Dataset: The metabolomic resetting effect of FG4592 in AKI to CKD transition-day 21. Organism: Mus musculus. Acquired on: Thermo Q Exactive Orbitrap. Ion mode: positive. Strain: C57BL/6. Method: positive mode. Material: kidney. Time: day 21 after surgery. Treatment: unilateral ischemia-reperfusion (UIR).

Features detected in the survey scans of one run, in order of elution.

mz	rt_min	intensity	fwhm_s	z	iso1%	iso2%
109.5	13.91	3.9e5	26	-	-	-
91.5	13.91	3.7e5	9	-	-	-
800.6	13.91	3.0e5	28	-	-	-
182.0	13.91	2.6e5	27	-	-	-
138.1	13.91	2.4e5	46	-	-	-
154.1	13.91	1.9e5	20	-	-	-
170.1	13.94	3.1e6	8	1	14	-
167.1	13.94	2.9e6	5	1	8	-
224.0	13.94	2.7e6	64	-	-	-
174.1	13.94	1.1e6	6	-	-	-
510.4	13.94	3.4e5	28	-	-	-
763.6	13.94	2.9e5	15	-	-	-
770.6	13.94	2.9e5	18	-	-	-
806.6	13.94	2.7e5	23	-	-	-
208.1	13.94	2.6e5	6	-	-	-
780.6	13.94	2.6e5	12	-	-	-
330.3	13.94	2.4e5	8	-	-	-
854.6	13.94	2.3e5	21	-	-	-
748.6	13.94	2.0e5	23	-	-	-
165.1	13.94	1.9e5	12	-	-	-
142.1	13.94	1.8e5	14	-	-	-
299.3	13.96	3.1e6	5	-	-	-
145.0	13.96	2.9e6	48	1	14	-
478.3	13.96	2.4e6	4	-	-	-
784.6	13.96	1.9e6	9	1	21	10
297.2	13.96	1.6e6	31	-	-	-
780.6	13.96	1.6e6	39	-	-	-
281.2	13.96	1.5e6	6	-	-	-
756.6	13.96	1.5e6	27	1	56	-
147.0	13.96	1.4e6	69	-	-	-
738.5	13.96	1.2e6	26	-	-	-
788.6	13.96	1.1e6	8	1	44	-
361.3	13.96	1.1e6	6	-	-	-
701.6	13.96	9.5e5	40	1	47	17
786.6	13.96	8.9e5	42	1	35	-
815.7	13.96	7.7e5	11	1	30	-
708.5	13.96	6.6e5	11	1	48	-
786.6	13.96	5.9e5	21	1	53	-
788.5	13.96	5.7e5	31	-	-	-
339.2	13.96	5.2e5	5	1	29	-
317.3	13.96	5.0e5	5	-	-	-
743.5	13.96	4.8e5	33	-	-	-
199.2	13.96	4.6e5	6	-	-	-
398.3	13.96	4.5e5	8	-	-	-
871.6	13.96	4.1e5	12	1	53	-
263.2	13.96	3.5e5	6	-	-	-
407.3	13.96	3.5e5	8	-	-	-
714.5	13.96	3.5e5	26	-	-	-
510.4	13.96	3.4e5	20	-	-	-
746.6	13.96	3.0e5	20	-	-	-
239.2	13.96	3.0e5	11	-	-	-
762.6	13.96	2.8e5	17	-	-	-
802.7	13.96	2.6e5	15	-	-	-
567.4	13.96	2.4e5	15	1	59	-
822.6	13.96	2.4e5	18	-	-	-
279.2	13.96	2.4e5	17	-	-	-
803.6	13.96	2.3e5	15	-	-	-
804.6	13.96	2.1e5	24	-	-	-
384.3	13.96	1.9e5	11	-	-	-
237.2	13.96	1.9e5	6	-	-	-
180.1	13.96	1.8e5	27	-	-	-
782.6	13.99	2.7e6	26	1	50	-
310.3	13.99	2.4e6	8	1	22	-
885.6	13.99	1.5e6	17	1	54	24
787.7	13.99	1.4e6	37	1	48	-
744.6	13.99	1.2e6	36	-	-	-
730.5	13.99	1.1e6	36	1	43	24
158.1	13.99	1.0e6	4	-	-	-
253.2	13.99	9.3e5	8	-	-	-
114.1	13.99	8.3e5	6	-	-	-
663.5	13.99	6.6e5	17	-	-	-
107.1	13.99	4.5e5	20	-	-	-
144.1	13.99	3.8e5	20	-	-	-
158.1	13.99	3.1e5	6	-	-	-
680.5	13.99	2.7e5	12	-	-	-
598.5	13.99	2.5e5	18	-	-	-
890.7	13.99	2.5e5	13	-	-	-
551.4	13.99	2.3e5	13	-	-	-
125.1	13.99	2.3e5	17	-	-	-
810.6	13.99	2.0e5	18	-	-	-
385.3	13.99	1.9e5	11	-	-	-
791.6	13.99	1.8e5	9	-	-	-
119.1	14.01	5.0e5	5	-	-	-
